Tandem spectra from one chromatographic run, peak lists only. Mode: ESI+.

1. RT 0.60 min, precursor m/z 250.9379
102.0568 0.064
136.0613 0.165
148.0645 0.063
164.9267 0.098
180.9217 0.129
189.0647 0.065
191.9371 0.089
194.9090 0.133
198.9297 0.233
198.9751 0.073
199.9463 0.065
200.9469 0.110
209.9484 0.085
212.9213 0.102
213.9159 0.060
214.9188 0.081
216.9414 0.407
217.9441 0.112
221.9319 0.061
223.9353 0.073
226.1239 0.071
230.0082 0.064
230.9333 0.063
232.9365 0.077
234.9520 1.000
235.9509 0.127
239.9425 0.118
240.1582 0.076

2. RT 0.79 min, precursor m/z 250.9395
73.9350 0.043
134.9384 0.058
138.9601 0.104
139.0047 0.041
141.8728 0.048
155.9168 0.046
164.9234 0.043
167.9145 0.073
180.9216 0.042
180.9529 0.068
182.0755 0.043
194.9056 0.061
198.9301 0.289
198.9594 0.061
199.9232 0.046
200.9459 0.107
208.9331 0.072
209.9274 0.042
212.9204 0.063
214.9147 0.078
215.8992 0.043
216.9405 0.444
219.9445 0.048
230.9351 0.048
232.9282 0.055
234.9522 1.000
235.9517 0.146
248.9400 0.070

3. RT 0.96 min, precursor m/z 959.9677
293.8060 0.079
700.8275 0.068
959.9598 1.000

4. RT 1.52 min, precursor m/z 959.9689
547.6500 0.049
808.3841 0.058
849.5840 0.063
959.9691 1.000

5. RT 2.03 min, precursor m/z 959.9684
85.0968 0.073
341.8575 0.068
675.7225 0.066
732.7495 0.066
855.8149 0.066
959.9612 1.000

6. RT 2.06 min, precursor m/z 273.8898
140.9166 0.104
152.9561 0.098
158.9302 0.080
162.9317 0.090
179.8762 0.081
180.9456 0.111
185.9003 0.080
194.9022 0.070
198.9296 0.250
208.9199 0.102
214.9229 0.193
216.9415 0.419
217.9354 0.097
228.9313 0.071
230.9318 0.117
232.9290 0.124
234.9121 0.107
234.9514 1.000
235.9548 0.129
239.9382 0.119
242.9199 0.090
248.9444 0.158
250.9341 0.107
252.9205 0.101
252.9597 0.244
253.9284 0.081
257.9695 0.208
269.9182 0.181

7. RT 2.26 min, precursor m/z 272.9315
112.9234 0.079
158.9338 0.113
179.9486 0.078
180.9197 0.058
186.9225 0.068
190.9420 0.061
194.9007 0.055
198.9295 0.302
212.9156 0.134
214.9183 0.053
216.9413 0.364
217.8762 0.076
229.9027 0.076
230.8775 0.058
230.9358 0.068
231.9241 0.075
232.9288 0.105
234.8958 0.076
234.9507 1.000
239.9320 0.149
242.9229 0.072
249.9379 0.071
252.9127 0.079
252.9638 0.375
256.1043 0.090
257.9684 0.103
260.9140 0.119
261.9216 0.087

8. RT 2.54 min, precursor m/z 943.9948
943.9891 1.000

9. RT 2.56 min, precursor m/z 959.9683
959.9646 1.000
960.1257 0.037

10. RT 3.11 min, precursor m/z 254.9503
45.9352 0.056
75.0645 0.057
166.0872 0.096
168.9701 0.072
195.9147 0.081
198.9313 0.278
204.9324 0.053
205.1089 0.057
212.9138 0.065
213.9235 0.198
214.9174 0.053
216.9420 0.388
217.9370 0.101
218.9412 0.073
221.9314 0.107
222.0850 0.055
230.9307 0.080
231.0831 0.054
231.9331 0.084
234.9512 1.000
235.9512 0.119
235.9850 0.055
236.9486 0.081
243.1134 0.064
243.2126 0.060
248.9383 0.111
250.9401 0.067
252.9611 0.234

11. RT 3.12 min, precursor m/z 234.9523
110.0742 0.107
120.9479 0.104
156.0807 0.090
156.9697 0.113
158.9235 0.102
167.9162 0.130
168.9207 0.113
168.9756 0.106
174.9908 0.162
183.9115 0.126
184.9716 0.089
185.0663 0.096
188.9361 0.097
191.9399 0.164
196.9091 0.119
198.9295 0.555
200.9463 0.154
202.9529 0.117
204.9380 0.134
208.9202 0.127
212.9198 0.138
213.9232 0.133
214.9272 0.092
216.9400 0.538
218.9388 0.131
231.1569 0.090
231.9253 0.113
234.9500 1.000

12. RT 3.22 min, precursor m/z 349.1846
120.0794 0.113
140.0829 0.087
143.1191 0.122
165.0986 0.083
171.1096 0.127
173.1325 0.087
174.1296 0.080
216.0365 0.081
239.1059 0.094
260.9071 0.109
271.9227 0.083
273.0783 0.081
282.9087 0.081
283.0095 0.083
292.1145 0.088
297.1631 0.088
300.1117 0.105
300.1462 0.081
300.8681 0.088
311.8819 0.086
312.3681 0.090
318.1270 0.086
318.7950 0.102
321.8896 0.088
323.9330 0.090
337.3713 0.081
338.1981 0.086
349.1823 1.000

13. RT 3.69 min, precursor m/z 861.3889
159.0889 0.075
427.1988 0.069
541.7188 0.056
658.8071 0.062
677.5491 0.056
687.8373 0.060
703.7157 0.064
713.0684 0.058
739.0513 0.068
790.4481 0.055
794.1482 0.068
800.6624 0.061
807.6440 0.060
813.4149 0.069
827.1055 0.060
828.4673 0.063
835.8601 0.055
847.3627 0.064
850.6921 0.056
850.9187 0.057
851.7875 0.066
854.1587 0.065
854.3831 0.064
854.7281 0.065
857.3703 0.118
858.1387 0.085
858.4429 0.057
861.3816 1.000

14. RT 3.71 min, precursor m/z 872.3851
503.2058 0.141
819.8066 0.161
827.6660 0.164
832.3871 0.190
839.1237 0.180
843.1327 0.166
843.3806 0.401
843.6353 0.147
844.1657 0.129
844.3978 0.213
855.5952 0.164
856.1058 0.148
856.8787 0.164
859.6311 0.159
859.8658 0.208
860.1155 0.195
860.3742 0.272
860.4469 0.133
861.8767 0.162
862.3470 0.127
864.9153 0.126
867.9028 0.241
868.1212 0.134
868.1761 0.192
870.3723 0.281
870.6160 0.363
870.8760 0.473
872.3807 1.000

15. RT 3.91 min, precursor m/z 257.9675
77.0590 0.084
115.9634 0.122
133.9769 0.202
140.9137 0.084
151.0240 0.079
158.9268 0.206
172.9719 0.085
178.9254 0.080
198.9277 0.293
199.9276 0.121
200.9258 0.195
200.9886 0.084
214.9246 0.122
216.9400 0.313
218.9366 0.176
221.9516 0.080
227.1457 0.088
230.9325 0.176
232.9249 0.251
234.9508 1.000
235.9458 0.208
236.9487 0.193
237.9476 0.107
238.0546 0.085
238.9545 0.113
239.9517 0.100
250.9428 0.108
252.9532 0.221

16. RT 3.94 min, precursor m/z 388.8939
166.0295 0.032
219.0673 0.038
221.0414 0.075
250.0432 0.031
299.0764 0.058
300.0836 0.057
310.0687 0.039
327.0691 0.039
328.0795 0.312
329.0817 0.058
356.0859 1.000
357.0889 0.257
358.0873 0.071
387.1278 0.994

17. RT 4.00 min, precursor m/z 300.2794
140.0018 0.055
140.1419 0.277
141.1465 0.086
163.9642 0.066
171.1271 0.208
178.1177 0.061
184.9013 0.064
187.1743 0.099
188.9470 0.060
194.9116 0.169
209.1533 0.161
212.9240 0.165
213.9342 0.056
216.8674 0.057
226.0860 0.058
230.9291 0.081
235.1641 0.091
246.9192 0.056
248.9448 0.074
250.9282 0.058
257.2504 0.099
257.8990 0.065
260.9121 0.090
262.1833 0.068
265.1024 0.058
270.9300 0.061
275.8987 0.057
300.2770 1.000

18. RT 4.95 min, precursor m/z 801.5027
152.1453 0.087
159.0917 0.111
187.0871 0.081
197.1628 0.121
237.0827 0.090
261.1579 0.179
262.1519 0.132
272.2027 0.073
287.1628 0.091
298.1519 0.171
300.1742 0.083
315.1801 0.161
374.2398 0.174
375.2368 0.095
389.2721 0.078
502.3344 0.083
530.3381 0.128
550.2125 0.083
575.3102 0.111
575.3853 0.081
603.3264 0.100
660.4208 0.088
688.4201 0.095
689.4271 0.087
720.2390 0.085
773.5070 0.076
774.5232 0.084
801.5043 1.000

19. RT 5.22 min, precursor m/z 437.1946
269.9357 0.076
300.8921 0.067
313.3705 0.085
314.8533 0.095
319.3269 0.075
322.8870 0.118
331.2017 0.075
332.8716 0.088
348.8647 0.075
350.8756 0.101
366.8705 0.067
368.8811 0.134
369.8919 0.106
372.8385 0.095
372.8654 0.083
376.8505 0.058
378.8732 0.137
384.1667 0.081
386.2900 0.080
387.8746 0.076
396.8856 0.200
397.8809 0.057
400.8471 0.076
406.3607 0.075
410.8268 0.084
413.4914 0.081
414.8862 0.057
437.1942 1.000

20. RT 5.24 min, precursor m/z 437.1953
174.9860 0.047
232.9327 0.044
314.8548 0.085
315.8638 0.052
332.7882 0.050
332.8629 0.112
334.7064 0.043
342.8500 0.083
355.8634 0.043
358.8784 0.064
360.8635 0.062
366.8613 0.064
368.8924 0.073
369.8835 0.049
370.8909 0.071
378.8725 0.135
379.8666 0.054
380.8604 0.049
383.1921 0.054
388.3478 0.053
396.8803 0.123
397.8800 0.046
404.9501 0.056
414.8621 0.058
414.8938 0.085
415.8936 0.051
434.8681 0.068
437.1921 1.000

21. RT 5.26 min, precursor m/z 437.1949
269.9124 0.082
290.8203 0.078
314.8549 0.150
331.3134 0.078
332.8669 0.107
333.0858 0.082
333.8847 0.084
340.3072 0.086
342.8466 0.114
350.8095 0.087
350.8765 0.133
360.3795 0.079
360.8536 0.181
368.8814 0.190
370.3385 0.083
378.8698 0.273
380.8926 0.121
384.8660 0.079
386.8896 0.107
388.8367 0.080
396.8723 0.173
397.1564 0.087
405.8872 0.083
414.2716 0.083
414.8898 0.169
418.8641 0.084
432.9007 0.083
437.1915 1.000

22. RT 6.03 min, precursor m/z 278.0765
134.9391 0.104
162.9357 0.114
180.9454 0.219
192.9096 0.073
193.9496 0.122
194.9062 0.115
195.9090 0.068
198.9294 0.228
198.9552 0.245
199.9316 0.096
202.9530 0.069
216.9395 0.359
217.9374 0.143
218.9405 0.174
232.9440 0.069
234.9080 0.122
234.9532 1.000
235.9543 0.157
236.9472 0.201
239.9389 0.080
242.9244 0.076
252.9060 0.087
252.9595 0.151
254.9574 0.066
257.9689 0.130
258.9638 0.065
259.9714 0.104
270.9774 0.090

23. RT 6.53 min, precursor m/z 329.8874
227.8834 0.077
233.0954 0.197
253.9732 0.083
263.8856 0.095
265.8737 0.086
266.8864 0.082
272.8733 0.073
279.9153 0.077
281.8943 0.069
284.2633 0.050
286.0704 0.075
286.9323 0.089
289.1538 1.000
290.1600 0.168
290.9006 0.058
291.8942 0.050
292.0294 0.056
292.8969 0.081
299.9034 0.074
300.8968 0.136
307.1657 0.138
308.9045 0.163
309.9128 0.114

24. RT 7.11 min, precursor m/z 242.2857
109.0982 0.044
116.9322 0.036
134.9386 0.107
158.9758 0.049
191.9449 0.042
193.9439 0.056
194.9085 0.042
196.9406 0.051
197.0104 0.055
199.9245 0.049
200.9318 0.034
203.9057 0.053
209.9704 0.049
212.9162 0.052
221.9265 0.156
230.9265 0.099
233.8595 0.041
239.9402 0.061
242.2843 1.000

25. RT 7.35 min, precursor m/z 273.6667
104.1052 0.083
134.9445 0.100
140.9215 0.089
152.9524 0.086
158.9292 0.075
162.9379 0.079
176.9438 0.064
180.9501 0.114
192.9204 0.098
193.9714 0.075
194.9282 0.065
198.9321 0.230
199.9291 0.065
208.9202 0.064
216.9403 0.490
217.9387 0.093
221.9249 0.097
228.9385 0.083
230.9269 0.123
232.9302 0.123
234.9516 1.000
235.9495 0.111
239.9188 0.100
239.9638 0.084
252.9203 0.099
252.9632 0.238
257.9653 0.134
269.9131 0.141

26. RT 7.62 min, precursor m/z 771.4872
197.9888 0.054
572.7443 0.032
590.7576 0.050
771.4864 1.000

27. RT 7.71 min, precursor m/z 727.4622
110.0632 0.014
227.1126 0.012
244.1298 0.008
419.8442 0.011
459.6520 0.011
465.1728 0.011
479.2590 0.019
620.8520 0.012
626.7576 0.021
657.7659 0.013
719.4762 0.012
723.8409 0.011
725.0495 0.011
727.4594 1.000

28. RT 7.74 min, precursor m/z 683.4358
170.0874 0.010
200.0988 0.008
214.1129 0.010
243.1187 0.006
271.1561 0.010
331.1932 0.006
403.8276 0.008
419.2200 0.007
432.6546 0.009
545.7863 0.009
557.2697 0.006
560.2791 0.009
563.7490 0.008
566.8082 0.012
576.7647 0.006
597.3239 0.021
598.3297 0.008
599.3232 0.006
631.7222 0.008
638.7129 0.007
683.4346 1.000

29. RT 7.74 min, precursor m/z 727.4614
179.0985 0.025
375.2003 0.021
615.0738 0.024
641.3585 0.055
641.4160 0.024
723.4942 0.026
727.4585 1.000

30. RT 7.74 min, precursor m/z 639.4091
142.0587 0.017
186.0892 0.023
199.0948 0.016
214.1160 0.015
230.1139 0.016
258.1446 0.022
287.1484 0.022
428.8479 0.028
446.8627 0.019
464.8661 0.028
473.5706 0.025
507.0771 0.022
553.3273 0.016
561.7853 0.016
566.7882 0.016
574.7719 0.016
639.4084 1.000

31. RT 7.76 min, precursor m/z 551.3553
156.0725 0.097
199.0963 0.047
215.0910 0.044
287.1544 0.064
303.1406 0.088
422.9434 0.055
488.8110 0.049
490.3216 0.059
508.8082 0.049
511.3223 0.062
521.3677 0.068
524.8254 0.039
537.0591 0.056
537.5847 0.067
548.2893 0.037
551.3553 1.000

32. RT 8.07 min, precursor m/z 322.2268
112.0283 0.137
131.0026 0.050
217.1268 0.138
223.0444 0.087
232.9337 0.078
234.9101 0.063
245.8748 0.081
250.9492 0.145
260.0112 0.074
268.1724 0.058
285.1724 0.066
285.2448 0.065
286.0703 0.069
288.0637 0.116
295.0762 0.074
297.9146 0.075
298.8764 0.076
298.9231 0.050
299.8950 0.129
303.1801 0.080
308.9018 0.057
317.3651 0.079
322.2270 1.000

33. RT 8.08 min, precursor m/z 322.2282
130.9984 0.074
149.0116 0.168
217.1270 0.172
224.0479 0.094
224.9288 0.082
230.9289 0.131
233.0856 0.117
258.1002 0.119
267.1656 0.192
268.1698 0.089
270.9235 0.101
285.1701 0.074
291.2315 0.103
292.8423 0.113
298.9202 0.090
299.9080 0.082
300.9091 0.147
301.2118 0.112
303.1824 0.149
303.2343 0.103
308.8983 0.119
320.2289 0.108
322.2267 1.000

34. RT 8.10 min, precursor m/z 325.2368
105.0669 0.094
150.9775 0.058
190.8982 0.055
210.0511 0.053
246.0896 0.058
246.8751 0.048
251.9128 0.056
260.8838 0.059
260.9183 0.069
267.0999 0.047
267.1666 0.044
274.9116 0.053
276.9333 0.058
281.9107 0.048
282.8876 0.049
283.9032 0.052
285.1733 0.044
285.2832 0.079
290.9005 0.097
299.8996 0.055
300.8925 0.081
301.9022 0.053
303.2877 0.078
306.9016 0.051
308.9060 0.057
322.7337 0.055
323.2372 0.069
325.2345 1.000

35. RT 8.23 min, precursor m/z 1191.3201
270.3156 1.000
271.3210 0.174
272.3266 0.078
922.0051 0.209
923.0051 0.050

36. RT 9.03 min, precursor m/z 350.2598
103.0224 0.017
112.0277 0.199
114.0237 0.010
121.0312 0.019
131.0016 0.095
132.0002 0.008
149.0114 0.026
167.0225 0.013
223.0481 0.126
224.0560 0.032
225.0487 0.009
227.0435 0.021
231.1430 0.191
232.1450 0.010
233.1342 0.018
240.1535 0.019
274.1869 0.010
281.0724 0.011
295.1946 0.106
313.2058 0.082
314.2705 0.008
320.9087 0.010
322.2362 0.010
329.8822 0.011
331.2143 0.069
332.2149 0.029
348.2612 0.011
350.2580 1.000

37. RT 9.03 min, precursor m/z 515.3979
112.0274 0.185
121.0317 0.033
223.0490 0.176
231.1427 0.148
295.1950 0.030
313.2054 0.102
331.2133 0.031
350.2596 1.000
350.7593 0.397
351.2619 0.064
351.7587 0.032
387.2407 0.040
515.3957 0.248

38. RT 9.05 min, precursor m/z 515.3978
112.0270 0.232
114.0257 0.034
131.0023 0.032
149.0152 0.055
223.0487 0.201
231.1410 0.123
239.2345 0.035
295.1946 0.038
313.2016 0.110
331.2153 0.045
350.2576 1.000
350.7597 0.421
351.2601 0.198
351.7883 0.041
352.2508 0.060
369.2321 0.032
387.2424 0.086
515.3953 0.211

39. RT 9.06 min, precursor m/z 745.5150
184.0720 0.107
295.1920 0.355
313.2084 0.514
314.2094 0.106
331.2137 0.501
332.2165 0.185
349.2271 0.107
353.2702 0.120
369.2314 0.128
370.2318 0.111
387.2404 0.153
413.2604 0.055
415.2353 1.000
416.2372 0.399
417.2401 0.063
418.8789 0.097
428.1855 0.086
433.2502 0.101
434.2647 0.057
488.3543 0.093
509.2683 0.084
625.4625 0.050
699.3760 0.052
699.5113 0.334
700.5121 0.112
745.5116 0.179

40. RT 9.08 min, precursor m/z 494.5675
231.1422 0.077
270.3153 0.058
402.8526 0.106
429.8422 0.053
443.1869 0.081
448.8610 0.050
454.1842 0.073
492.5428 0.050
494.5652 1.000

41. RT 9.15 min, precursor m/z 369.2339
109.1031 0.048
112.0278 0.382
131.0019 0.231
149.0130 0.116
167.0232 0.037
223.0484 0.305
231.1436 0.096
241.0587 0.031
295.1937 0.237
296.1969 0.055
313.2051 0.408
313.2786 0.047
314.2079 0.066
331.2148 0.288
332.2170 0.048
350.2583 1.000
350.7609 0.472
351.2615 0.109
359.7641 0.035

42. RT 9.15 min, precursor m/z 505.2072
131.0002 0.073
159.0476 0.055
207.0696 0.115
208.0732 0.087
223.1550 0.071
295.1927 0.096
313.2741 0.062
318.8869 0.089
331.2151 0.065
333.2444 0.094
341.1407 0.057
342.2695 1.000
342.7725 0.411
343.2662 0.273
343.7755 0.161
369.2298 0.060
371.2646 0.230
372.2580 0.057
373.2557 0.080
389.2716 0.113
390.2688 0.057
438.2050 0.205
438.7126 0.064
445.2982 0.068
447.2119 0.064
456.7156 0.096
468.1946 0.128

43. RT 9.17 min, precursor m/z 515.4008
112.0280 0.070
131.0014 0.036
223.0495 0.148
231.1434 0.146
295.1935 0.067
313.2046 0.075
331.2153 0.076
350.2596 1.000
350.7601 0.428
351.2600 0.111
387.2425 0.096
515.3964 0.223

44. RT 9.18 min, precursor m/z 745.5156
130.9988 0.047
295.1947 0.699
296.1986 0.126
313.2056 0.881
314.2075 0.189
315.2066 0.030
331.2161 0.995
332.2188 0.141
333.2244 0.035
339.2176 0.039
369.2303 0.159
370.2340 0.038
387.2415 0.219
388.2451 0.046
415.2376 1.000
416.2407 0.289
417.2404 0.044
433.2457 0.152
434.2470 0.037
534.3682 0.036
625.4705 0.088
626.4689 0.034
699.5058 0.565
700.5093 0.211
701.5107 0.056
745.5116 0.289

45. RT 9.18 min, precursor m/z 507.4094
95.0864 0.044
104.0380 0.091
199.9749 0.050
207.0722 0.131
208.0718 0.045
219.2107 0.046
223.1563 0.088
236.2447 0.048
239.2360 0.069
297.2372 0.079
313.2737 0.095
334.2593 0.067
342.2687 1.000
342.7707 0.495
343.2689 0.344
343.7709 0.168
344.2741 0.085
362.3801 0.048
369.9489 0.052
371.2655 0.328
372.2634 0.228
373.2632 0.050
389.2732 0.099
389.9769 0.058
390.2661 0.059
391.2810 0.062
428.2952 0.059
454.8554 0.048

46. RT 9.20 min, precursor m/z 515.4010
112.0281 0.074
131.0011 0.038
223.0494 0.105
231.1434 0.164
240.1464 0.034
295.1941 0.053
313.2060 0.089
331.2140 0.073
350.2590 1.000
350.7602 0.429
351.2614 0.117
387.2422 0.086
515.3956 0.256

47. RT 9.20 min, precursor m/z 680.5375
231.1442 0.098
350.2601 0.539
350.7611 0.240
351.2613 0.065
353.2685 1.000
354.2706 0.179
515.3986 0.449
515.8997 0.271
516.3997 0.100

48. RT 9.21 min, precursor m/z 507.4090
97.1018 0.068
110.1134 0.062
116.0298 0.063
207.0723 0.084
209.0713 0.113
213.1060 0.069
223.1624 0.077
239.2401 0.111
295.1931 0.089
313.2750 0.072
334.2477 0.088
341.7477 0.071
342.2221 0.061
342.2690 1.000
342.7702 0.550
343.2734 0.273
344.2879 0.064
353.2599 0.088
371.2636 0.293
372.2640 0.175
373.2649 0.143
389.2773 0.112
415.2337 0.062
447.2018 0.086
456.7160 0.065
457.7231 0.063
505.2126 0.102
507.4051 0.064

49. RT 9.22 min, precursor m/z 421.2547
198.0870 0.078
222.9057 0.057
299.1853 0.125
300.1891 0.067
308.8661 0.064
313.2155 0.069
317.2019 0.113
335.2090 0.171
339.1952 0.065
353.2670 1.000
354.2701 0.287
355.2711 0.143
369.2307 0.080
373.2150 0.052
375.2476 0.080
419.2372 0.079

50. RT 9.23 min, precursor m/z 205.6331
94.0168 0.061
95.0871 0.103
98.9752 0.084
109.1039 0.051
112.9909 0.161
123.1199 0.075
128.9835 0.061
131.0008 1.000
134.9910 0.083
137.1307 0.087
149.0124 0.295
151.0200 0.061
151.1463 0.042
167.0202 0.059
174.9934 0.065
183.0053 0.063
184.9602 0.047
185.1165 0.100
194.1248 0.198
203.1331 0.220
203.2563 0.070

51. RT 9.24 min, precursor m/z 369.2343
112.0280 0.210
131.0011 0.147
149.0116 0.081
223.0486 0.186
231.1447 0.072
240.1504 0.031
295.1952 0.103
313.2053 0.241
314.2083 0.039
331.2165 0.224
332.2171 0.042
350.2588 1.000
350.7594 0.358
351.2576 0.083
359.2586 0.035

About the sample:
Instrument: maXis
Study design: Subgingival and supragingival biofilms from adults with chronic periodontitis were sampled before and after a sodium hypochlorite or water rinse. Metabolite profiles were measured by LC-MS/MS and related to pocket depth and treatment over three visits.
Method: C18 reversed-phase UPLC, maXis Q-TOF, positive ESI
Time: month 3 (visit 3)
Clinical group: chronic periodontitis
Title: Periodontitis
